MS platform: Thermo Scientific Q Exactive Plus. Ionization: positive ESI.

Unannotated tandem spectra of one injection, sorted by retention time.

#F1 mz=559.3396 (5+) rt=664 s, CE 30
221.1387 = 999
199.1253 = 777
243.1518 = 376
265.1646 = 257
283.1752 = 201
221.6405 = 191
327.2014 = 157
199.6270 = 150
371.2281 = 140
415.2545 = 135
459.2796 = 108
243.6526 = 90
309.1910 = 86
353.2180 = 84
219.1231 = 82
197.6256 = 80
250.4892 = 78
503.3066 = 75

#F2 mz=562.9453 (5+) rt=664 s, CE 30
221.1387 = 999
199.1253 = 770
243.1519 = 410
265.1648 = 372
283.1758 = 199
327.2019 = 163
199.6270 = 156
229.6522 = 146
309.1914 = 136
221.6403 = 135
285.5156 = 135
371.2281 = 130
251.6650 = 111
270.8404 = 111
207.6390 = 106
415.2544 = 94
237.0765 = 91
222.1417 = 90

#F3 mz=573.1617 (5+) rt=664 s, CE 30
221.1386 = 999
199.1254 = 536
243.1517 = 415
229.6519 = 332
265.1642 = 290
251.6644 = 281
273.6780 = 265
283.1750 = 204
270.8401 = 189
300.1914 = 179
207.6385 = 173
285.5156 = 168
221.6406 = 167
309.1915 = 146
295.6917 = 146
353.2180 = 142
314.8660 = 135
320.5426 = 117

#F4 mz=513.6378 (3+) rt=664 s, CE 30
237.0759 = 999
193.0496 = 948
133.0858 = 473
149.0235 = 328
177.1121 = 204
110.0362 = 166
238.0794 = 124
194.0530 = 101
221.1385 = 88
643.4063 = 76
634.8922 = 72
761.4403 = 64
281.1024 = 57
643.9073 = 55
665.9218 = 54
665.4196 = 53
761.9424 = 49
251.6648 = 48

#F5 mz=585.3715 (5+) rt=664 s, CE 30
221.1386 = 999
578.5616 = 599
581.9675 = 582
578.7626 = 476
582.1671 = 429
243.1515 = 368
229.6517 = 271
578.3615 = 268
581.7678 = 253
251.6647 = 248
265.1645 = 243
582.3672 = 232
273.6782 = 223
317.7043 = 192
578.9622 = 183
285.5161 = 172
283.1756 = 171
300.1902 = 168

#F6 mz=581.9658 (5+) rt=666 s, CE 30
221.1385 = 999
243.1516 = 420
273.6771 = 299
251.6649 = 294
229.6518 = 287
265.1645 = 266
270.8395 = 200
394.2744 = 198
283.1745 = 190
207.6383 = 188
221.6406 = 186
309.1912 = 165
300.1920 = 160
285.5159 = 160
295.6910 = 157
578.5607 = 130
256.1648 = 130
314.8670 = 130

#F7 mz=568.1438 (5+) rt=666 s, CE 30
221.1385 = 999
199.1251 = 706
243.1517 = 454
265.1645 = 280
283.1757 = 228
199.6271 = 173
221.6399 = 159
327.2013 = 153
371.2284 = 139
243.6522 = 132
309.1912 = 115
415.2540 = 112
679.4139 = 94
239.1492 = 93
353.2162 = 93
564.8456 = 90
635.3942 = 90
723.4423 = 88

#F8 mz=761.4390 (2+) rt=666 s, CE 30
237.0758 = 999
193.0494 = 419
761.4402 = 372
133.0858 = 327
110.0362 = 233
281.1019 = 183
149.0233 = 168
177.1120 = 116
752.9267 = 97
238.0792 = 83
325.1286 = 62
753.4288 = 59
369.1540 = 52
743.9205 = 46
221.1386 = 45
1268.7723 = 43
194.0528 = 37
229.6513 = 36

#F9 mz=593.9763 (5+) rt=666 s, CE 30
207.0655 = 999
221.1387 = 859
590.9721 = 381
590.7744 = 368
243.1516 = 348
587.5680 = 334
587.3677 = 317
591.1743 = 236
229.6519 = 225
587.7685 = 214
265.1652 = 212
251.6650 = 211
591.3723 = 198
577.2861 = 194
587.1675 = 183
590.5728 = 176
273.6783 = 145
221.6404 = 139

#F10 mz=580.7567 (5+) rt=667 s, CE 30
221.1386 = 999
199.1253 = 749
243.1519 = 456
394.2737 = 287
265.1651 = 267
283.1756 = 198
337.2536 = 188
412.2850 = 185
199.6272 = 184
243.6534 = 172
221.6409 = 153
229.6518 = 142
545.3226 = 139
251.6648 = 134
327.2010 = 133
353.2176 = 114
371.2291 = 108
207.6386 = 104

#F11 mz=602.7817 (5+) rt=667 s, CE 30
221.1387 = 999
599.5779 = 526
599.7789 = 505
596.3740 = 454
596.1727 = 370
243.1516 = 365
251.6648 = 303
599.9785 = 294
229.6518 = 282
599.3776 = 272
595.9713 = 264
265.1649 = 243
596.5735 = 214
273.6777 = 203
285.5159 = 180
283.1749 = 180
221.6401 = 164
207.6387 = 162

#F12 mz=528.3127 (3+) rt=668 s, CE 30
237.0759 = 999
193.0496 = 659
133.0859 = 363
149.0235 = 225
177.1121 = 179
110.0363 = 168
238.0791 = 106
665.4186 = 94
656.9063 = 75
221.1384 = 75
665.9219 = 62
281.1022 = 59
194.0530 = 58
657.4083 = 56
783.4541 = 55
687.4330 = 51
783.9538 = 47
199.1252 = 44

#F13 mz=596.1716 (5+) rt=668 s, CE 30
221.1386 = 999
243.1518 = 519
207.0654 = 350
229.6519 = 314
265.1649 = 267
208.0689 = 267
251.6655 = 250
300.1913 = 238
273.6777 = 230
285.5155 = 195
270.8400 = 186
207.6387 = 180
221.6395 = 179
283.1761 = 173
593.3682 = 170
295.6912 = 155
353.2168 = 150
593.5701 = 147

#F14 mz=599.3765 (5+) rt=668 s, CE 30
221.1387 = 999
243.1517 = 378
251.6648 = 302
229.6522 = 296
273.6785 = 276
265.1648 = 270
295.6903 = 201
207.6389 = 200
317.7050 = 181
283.1749 = 179
320.5427 = 174
285.5168 = 172
270.8405 = 163
221.6406 = 161
309.1910 = 152
353.2166 = 147
327.2013 = 129
596.1716 = 124

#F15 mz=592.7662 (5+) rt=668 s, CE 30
221.1385 = 999
243.1514 = 500
265.1644 = 399
229.6518 = 287
251.6648 = 265
467.2282 = 196
344.1685 = 187
273.6781 = 173
256.1644 = 165
283.1753 = 159
285.5154 = 152
309.1903 = 141
221.6411 = 136
343.1650 = 135
300.1903 = 132
207.6391 = 122
237.0760 = 107
271.1732 = 104

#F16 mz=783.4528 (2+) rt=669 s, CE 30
237.0758 = 999
193.0496 = 506
783.4532 = 498
133.0858 = 452
281.1021 = 444
110.0362 = 274
149.0234 = 228
355.2636 = 175
177.1120 = 169
325.1278 = 125
774.9395 = 115
238.0789 = 101
373.2730 = 93
775.4415 = 89
356.2665 = 86
369.1545 = 68
221.1382 = 62
374.2784 = 53

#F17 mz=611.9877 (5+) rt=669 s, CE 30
221.1384 = 999
608.5829 = 684
608.3832 = 648
605.1782 = 499
608.7825 = 425
604.9770 = 404
608.1827 = 387
243.1514 = 358
605.3783 = 320
229.6519 = 289
265.1646 = 288
251.6647 = 226
604.7771 = 221
295.6912 = 210
608.9835 = 178
283.1745 = 169
300.1910 = 166
611.9889 = 163

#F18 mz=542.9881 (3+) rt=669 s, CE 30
237.0758 = 999
193.0495 = 818
133.0858 = 427
149.0234 = 296
177.1121 = 206
221.1385 = 104
238.0790 = 102
687.4315 = 96
281.1020 = 68
194.0529 = 63
678.9197 = 57
709.4458 = 56
687.9338 = 52
199.1248 = 51
124.0805 = 42
229.6514 = 42
325.1288 = 41
251.6646 = 40

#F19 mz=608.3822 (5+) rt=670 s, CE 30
221.1385 = 999
243.1516 = 362
251.6642 = 322
273.6777 = 292
265.1642 = 269
229.6519 = 262
591.3595 = 214
285.5161 = 206
265.0711 = 181
317.7033 = 169
295.6926 = 167
283.1748 = 162
221.6408 = 159
309.1908 = 154
300.1901 = 148
305.8661 = 136
353.2168 = 130
270.8392 = 130

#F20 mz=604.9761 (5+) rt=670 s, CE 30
221.1385 = 999
243.1516 = 390
480.2128 = 306
265.1646 = 305
587.2864 = 272
251.6648 = 247
229.6523 = 245
602.3740 = 208
273.6768 = 203
602.1708 = 199
207.6389 = 162
221.6402 = 160
283.1753 = 160
300.1904 = 158
295.6913 = 145
243.6534 = 144
299.1393 = 143
602.5765 = 137

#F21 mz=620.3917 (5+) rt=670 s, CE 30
221.1387 = 999
617.3890 = 825
617.1884 = 611
613.9838 = 499
243.1517 = 422
617.5895 = 409
613.7831 = 400
614.1843 = 299
616.9874 = 291
229.6519 = 287
251.6650 = 260
265.1648 = 244
613.5825 = 223
283.1749 = 190
273.6781 = 175
317.7047 = 166
295.6913 = 163
339.7174 = 162

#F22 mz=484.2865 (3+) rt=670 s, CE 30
110.0362 = 999
133.0859 = 410
193.0495 = 181
177.1121 = 180
281.1021 = 180
325.1285 = 138
369.1548 = 110
339.1728 = 103
237.0759 = 101
110.5379 = 98
149.0235 = 95
317.1597 = 91
176.0756 = 84
361.1858 = 82
295.1461 = 75
413.1817 = 68
221.1384 = 61
198.0886 = 60

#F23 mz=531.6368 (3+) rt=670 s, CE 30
237.0759 = 999
193.0496 = 537
133.0859 = 535
177.1122 = 286
110.0363 = 231
149.0235 = 230
221.1386 = 160
238.0792 = 111
199.1254 = 108
281.1020 = 92
243.1520 = 75
124.0807 = 73
155.0991 = 50
146.0936 = 50
131.0705 = 49
265.1642 = 49
117.0910 = 46
229.6517 = 44

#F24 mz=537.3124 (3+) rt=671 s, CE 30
237.0760 = 999
193.0496 = 639
133.0859 = 504
149.0235 = 237
177.1122 = 237
221.1387 = 132
281.1023 = 109
238.0793 = 101
199.1252 = 71
678.9170 = 62
229.6515 = 55
243.1510 = 51
124.0808 = 51
194.0529 = 51
131.0703 = 45
155.0995 = 43
117.0913 = 40
283.1754 = 39

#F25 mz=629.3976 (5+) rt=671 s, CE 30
221.1386 = 999
625.9933 = 918
626.1938 = 639
622.5873 = 512
625.7946 = 431
243.1518 = 429
229.6520 = 321
622.7883 = 320
626.3943 = 290
629.3994 = 282
251.6649 = 280
622.3892 = 272
265.1646 = 262
622.9896 = 240
273.6782 = 233
626.5932 = 195
309.1917 = 168
283.1754 = 166

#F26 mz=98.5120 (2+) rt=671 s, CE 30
81.0701 = 999
79.0546 = 322
87.0043 = 271
55.0549 = 172
57.9354 = 171
113.9636 = 156
72.9378 = 135
70.0656 = 99
71.0501 = 93
56.0501 = 90
139.7216 = 82
70.6206 = 78
135.2626 = 76
90.6469 = 72
175.4334 = 72
57.6211 = 71
153.5652 = 67
51.2231 = 60

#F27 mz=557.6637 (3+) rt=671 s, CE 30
237.0758 = 999
193.0495 = 651
133.0858 = 402
149.0234 = 255
177.1120 = 194
709.4452 = 124
238.0792 = 109
221.1384 = 90
281.1022 = 67
709.9462 = 64
194.0529 = 63
700.9308 = 57
701.4317 = 50
229.6518 = 49
199.1252 = 48
731.4586 = 45
124.0806 = 40
251.6642 = 38

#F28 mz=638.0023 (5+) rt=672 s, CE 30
221.1387 = 999
634.7993 = 988
634.9990 = 738
634.5997 = 507
243.1519 = 436
631.3942 = 420
635.1996 = 381
631.5936 = 320
229.6519 = 302
631.1934 = 279
638.0051 = 264
251.6647 = 251
265.1642 = 241
283.1750 = 197
273.6776 = 189
621.3096 = 182
317.7046 = 181
635.3971 = 176

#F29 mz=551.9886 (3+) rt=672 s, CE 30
237.0760 = 999
193.0496 = 569
133.0859 = 481
149.0235 = 272
177.1121 = 238
238.0794 = 152
221.1386 = 127
281.1022 = 113
199.1255 = 77
155.0991 = 54
194.0530 = 51
229.6520 = 50
709.4494 = 48
124.0806 = 46
243.1517 = 40
131.0703 = 40
369.1553 = 39
117.0912 = 37

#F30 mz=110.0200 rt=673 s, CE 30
106.4208 = 999

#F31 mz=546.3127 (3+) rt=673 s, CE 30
133.0859 = 999
237.0760 = 898
193.0496 = 502
177.1122 = 502
221.1386 = 239
149.0235 = 227
199.1254 = 174
124.0807 = 170
281.1019 = 144
243.1516 = 113
155.0992 = 113
238.0794 = 103
117.0910 = 97
146.0938 = 95
131.0702 = 94
229.6522 = 82
265.1649 = 66
134.0893 = 63

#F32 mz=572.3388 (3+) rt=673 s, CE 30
237.0759 = 999
193.0496 = 671
133.0859 = 438
149.0235 = 285
177.1121 = 210
731.4589 = 102
221.1387 = 100
238.0794 = 97
281.1022 = 87
731.9609 = 80
722.9462 = 55
194.0530 = 54
199.1252 = 49
124.0807 = 47
131.0703 = 45
229.6519 = 42
325.1285 = 41
723.4466 = 39

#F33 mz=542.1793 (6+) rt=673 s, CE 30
237.0761 = 999
243.1518 = 455
229.6523 = 293
265.1649 = 282
283.1749 = 224
487.2834 = 199
273.6779 = 185
281.1023 = 177
251.6649 = 168
238.0796 = 147
353.2159 = 142
325.1283 = 138
243.6518 = 136
327.2020 = 134
285.5168 = 128
687.4304 = 128
481.6080 = 124
309.1923 = 121

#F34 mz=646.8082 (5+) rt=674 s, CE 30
643.6044 = 999
643.8036 = 804
243.1518 = 725
265.1647 = 529
644.0045 = 489
640.3997 = 390
643.4059 = 388
640.1999 = 360
229.6520 = 327
283.1748 = 318
221.6406 = 284
640.5988 = 283
646.8099 = 268
273.6787 = 264
251.6652 = 249
353.2158 = 227
640.0004 = 221
327.2005 = 218

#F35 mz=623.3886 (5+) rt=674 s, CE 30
221.1386 = 999
619.8785 = 614
468.2134 = 605
619.6334 = 517
619.9803 = 448
605.2960 = 429
243.1515 = 420
301.1554 = 308
587.2864 = 289
620.1785 = 271
265.1639 = 271
243.6512 = 255
251.6644 = 251
616.5796 = 230
229.6520 = 219
221.6399 = 212
623.3815 = 205
283.1748 = 201

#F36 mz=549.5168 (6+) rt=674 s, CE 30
243.1517 = 999
265.1652 = 675
251.6650 = 631
229.6519 = 504
283.1752 = 455
273.6778 = 403
300.1917 = 400
544.0089 = 362
309.1917 = 346
543.8427 = 344
327.2014 = 328
608.3851 = 290
353.2174 = 282
339.7170 = 280
295.6916 = 274
285.5148 = 265
371.2288 = 243
270.8409 = 240

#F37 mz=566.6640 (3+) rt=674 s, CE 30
237.0760 = 999
193.0496 = 544
133.0859 = 487
149.0235 = 249
177.1122 = 235
221.1387 = 144
281.1022 = 110
238.0791 = 105
199.1254 = 66
124.0806 = 58
155.0992 = 55
229.6521 = 53
731.4593 = 53
243.1517 = 52
194.0530 = 50
251.6645 = 48
325.1295 = 46
131.0704 = 42

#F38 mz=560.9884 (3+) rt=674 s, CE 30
237.0759 = 999
133.0859 = 736
193.0496 = 471
177.1122 = 411
149.0235 = 290
221.1386 = 249
281.1024 = 161
199.1253 = 133
238.0792 = 125
124.0806 = 108
155.0990 = 92
243.1516 = 90
146.0939 = 81
131.0702 = 71
265.1647 = 62
251.6646 = 61
229.6514 = 61
117.0907 = 56

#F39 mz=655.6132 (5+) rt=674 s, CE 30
652.4099 = 999
652.6089 = 885
652.2122 = 510
243.1515 = 464
652.8091 = 395
265.1646 = 385
649.0027 = 375
229.6521 = 356
649.2009 = 265
251.6651 = 261
283.1744 = 235
655.6135 = 225
273.6766 = 209
648.8065 = 184
771.2347 = 167
353.2164 = 160
649.4032 = 160
309.1900 = 155

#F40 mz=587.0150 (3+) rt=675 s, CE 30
237.0759 = 999
193.0496 = 637
133.0859 = 400
149.0235 = 243
177.1122 = 179
753.4720 = 120
238.0792 = 96
281.1021 = 87
753.9734 = 86
221.1387 = 84
194.0529 = 56
744.9581 = 55
199.1250 = 47
581.3394 = 45
229.6519 = 44
251.6650 = 43
325.1285 = 42
124.0807 = 41

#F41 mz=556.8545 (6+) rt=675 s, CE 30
237.0762 = 999
243.1517 = 458
265.1646 = 327
229.6521 = 279
501.9600 = 245
283.1745 = 225
251.6650 = 225
281.1021 = 209
273.6781 = 173
327.2020 = 165
309.1917 = 151
270.8405 = 141
353.2167 = 140
238.0788 = 136
496.2843 = 136
285.5166 = 130
371.2274 = 122
325.1281 = 120

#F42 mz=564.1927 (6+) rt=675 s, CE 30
243.1516 = 999
265.1646 = 870
251.6650 = 541
283.1752 = 514
309.1919 = 476
273.6779 = 463
327.2018 = 376
353.2178 = 367
300.1914 = 360
285.5163 = 351
339.7177 = 335
270.8401 = 333
558.5195 = 327
361.7298 = 327
371.2282 = 304
547.3314 = 304
237.0759 = 297
635.3868 = 285

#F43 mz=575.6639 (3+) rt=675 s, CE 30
237.0760 = 999
133.0859 = 632
193.0496 = 497
177.1122 = 344
149.0235 = 259
221.1387 = 178
281.1021 = 120
238.0796 = 117
199.1254 = 111
124.0807 = 110
243.1519 = 75
155.0991 = 74
146.0938 = 62
194.0532 = 52
229.6518 = 50
265.1645 = 50
131.0703 = 49
325.1287 = 46

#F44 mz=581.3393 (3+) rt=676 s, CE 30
237.0758 = 999
133.0858 = 606
193.0494 = 532
177.1120 = 283
149.0234 = 254
281.1021 = 158
221.1384 = 140
238.0794 = 96
199.1251 = 81
124.0807 = 79
243.1516 = 62
325.1280 = 62
229.6516 = 59
251.6645 = 58
146.0936 = 52
753.4718 = 51
131.0702 = 51
194.0527 = 46

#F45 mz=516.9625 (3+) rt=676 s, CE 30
110.0362 = 999
133.0858 = 618
193.0494 = 261
177.1121 = 257
281.1022 = 243
237.0758 = 218
149.0234 = 193
325.1285 = 138
176.0756 = 106
110.5379 = 105
221.1382 = 98
369.1541 = 91
198.0886 = 78
199.1251 = 72
413.1793 = 55
124.0807 = 48
155.0990 = 44
131.0701 = 44

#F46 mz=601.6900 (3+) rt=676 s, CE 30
237.0757 = 999
193.0494 = 594
133.0858 = 405
149.0234 = 229
177.1120 = 198
775.4848 = 134
221.1384 = 109
238.0791 = 99
281.1020 = 92
775.9860 = 82
194.0529 = 55
199.1251 = 50
766.9728 = 48
596.0159 = 46
325.1287 = 44
229.6517 = 44
251.6644 = 40
243.1512 = 39

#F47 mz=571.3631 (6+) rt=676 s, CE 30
237.0760 = 999
243.1517 = 526
265.1649 = 346
251.6648 = 322
281.1026 = 288
531.3109 = 275
283.1751 = 227
565.8563 = 218
568.6937 = 216
731.4587 = 202
566.0242 = 192
270.8401 = 187
353.2175 = 183
516.6366 = 181
309.1906 = 175
243.6536 = 172
273.6783 = 171
238.0797 = 171

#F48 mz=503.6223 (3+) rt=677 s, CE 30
110.0363 = 999
133.0859 = 732
177.1122 = 326
193.0497 = 236
281.1024 = 196
110.5380 = 159
237.0758 = 156
325.1284 = 144
149.0236 = 138
221.1389 = 119
369.1555 = 114
124.0808 = 99
199.1254 = 96
176.0753 = 96
131.0704 = 70
146.0937 = 69
413.1800 = 55
155.0995 = 55

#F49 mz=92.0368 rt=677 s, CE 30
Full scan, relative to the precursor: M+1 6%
52.0188 = 999
89.0020 = 479
65.0262 = 260

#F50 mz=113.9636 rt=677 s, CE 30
67.8231 = 999
97.4219 = 474
67.8192 = 222
99.7476 = 156
52.6028 = 150
95.3973 = 137
94.4345 = 126
74.3930 = 126
56.4190 = 123
104.1542 = 122
75.1951 = 119

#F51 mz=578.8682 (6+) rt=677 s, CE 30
243.1516 = 999
265.1646 = 724
251.6649 = 495
283.1750 = 459
560.4083 = 446
573.1931 = 402
573.3586 = 369
309.1904 = 358
327.2012 = 356
273.6779 = 355
576.1989 = 312
353.2170 = 311
270.8405 = 299
371.2275 = 299
328.7115 = 289
285.5152 = 285
243.6528 = 271
300.1909 = 256

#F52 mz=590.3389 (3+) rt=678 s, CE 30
133.0858 = 999
237.0758 = 759
177.1120 = 606
193.0495 = 334
221.1385 = 325
199.1251 = 207
149.0234 = 190
124.0806 = 155
281.1019 = 147
343.1654 = 125
243.1515 = 114
155.0990 = 109
146.0937 = 104
168.1070 = 87
265.1644 = 86
131.0701 = 85
283.1748 = 77
238.0793 = 74

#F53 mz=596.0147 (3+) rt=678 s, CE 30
237.0758 = 999
133.0858 = 935
193.0494 = 551
177.1121 = 534
221.1385 = 296
149.0235 = 261
281.1021 = 200
199.1251 = 180
124.0806 = 139
243.1516 = 110
146.0937 = 100
238.0787 = 97
155.0990 = 93
207.6386 = 84
325.1281 = 79
131.0703 = 78
265.1646 = 77
229.6517 = 75

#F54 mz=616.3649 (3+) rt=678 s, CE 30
237.0758 = 999
193.0495 = 579
133.0858 = 408
149.0234 = 227
177.1121 = 198
797.4980 = 114
238.0791 = 111
281.1020 = 93
221.1385 = 93
798.0002 = 80
199.1253 = 53
610.6913 = 51
194.0529 = 50
616.3661 = 48
325.1284 = 48
369.1545 = 41
788.9838 = 40
229.6515 = 39

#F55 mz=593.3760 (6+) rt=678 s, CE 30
265.1645 = 999
588.0358 = 685
283.1755 = 604
587.8665 = 590
590.8751 = 488
251.6648 = 441
353.2172 = 431
273.6776 = 421
309.1923 = 419
587.7046 = 408
590.7109 = 373
327.2014 = 353
588.1990 = 352
679.4165 = 350
270.8394 = 336
371.2285 = 332
591.0394 = 316
397.2424 = 314

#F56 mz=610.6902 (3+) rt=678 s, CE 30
237.0758 = 999
133.0858 = 581
193.0495 = 519
177.1120 = 301
149.0233 = 242
221.1384 = 149
281.1021 = 138
238.0793 = 131
199.1253 = 85
243.1516 = 67
194.0529 = 64
146.0937 = 59
325.1279 = 58
155.0992 = 55
251.6647 = 54
131.0703 = 51
369.1544 = 47
797.4958 = 46

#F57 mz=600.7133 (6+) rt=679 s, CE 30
265.1647 = 999
251.6645 = 699
596.0155 = 640
281.1020 = 632
598.0449 = 545
283.1751 = 522
560.6624 = 505
309.1912 = 461
598.2083 = 458
595.3739 = 452
595.2065 = 424
273.6777 = 424
325.1283 = 385
595.5390 = 378
327.2008 = 371
353.2170 = 357
295.6917 = 353
775.4860 = 352

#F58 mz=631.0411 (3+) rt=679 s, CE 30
237.0759 = 999
193.0495 = 639
133.0858 = 415
149.0234 = 237
177.1121 = 199
238.0793 = 141
820.0121 = 104
819.5106 = 102
221.1386 = 94
281.1021 = 90
194.0529 = 72
625.7003 = 67
325.1284 = 57
199.1251 = 50
631.0425 = 45
820.5129 = 45
369.1547 = 44
251.6648 = 44

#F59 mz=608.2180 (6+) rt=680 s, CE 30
265.1650 = 999
283.1750 = 514
251.6649 = 498
273.6782 = 486
309.1911 = 452
303.1695 = 432
353.2178 = 391
304.1744 = 336
327.2030 = 333
397.2427 = 316
605.3873 = 292
602.5418 = 282
371.2280 = 277
317.7029 = 273
605.5527 = 273
250.4892 = 265
602.3786 = 260
591.3631 = 257

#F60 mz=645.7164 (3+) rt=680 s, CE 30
237.0760 = 999
193.0496 = 567
133.0859 = 383
149.0235 = 210
177.1122 = 203
238.0794 = 138
281.1022 = 118
842.0256 = 110
221.1386 = 105
841.5242 = 100
640.3759 = 67
645.7178 = 62
194.0529 = 58
199.1254 = 51
325.1282 = 50
369.1550 = 47
229.6520 = 46
640.0417 = 46
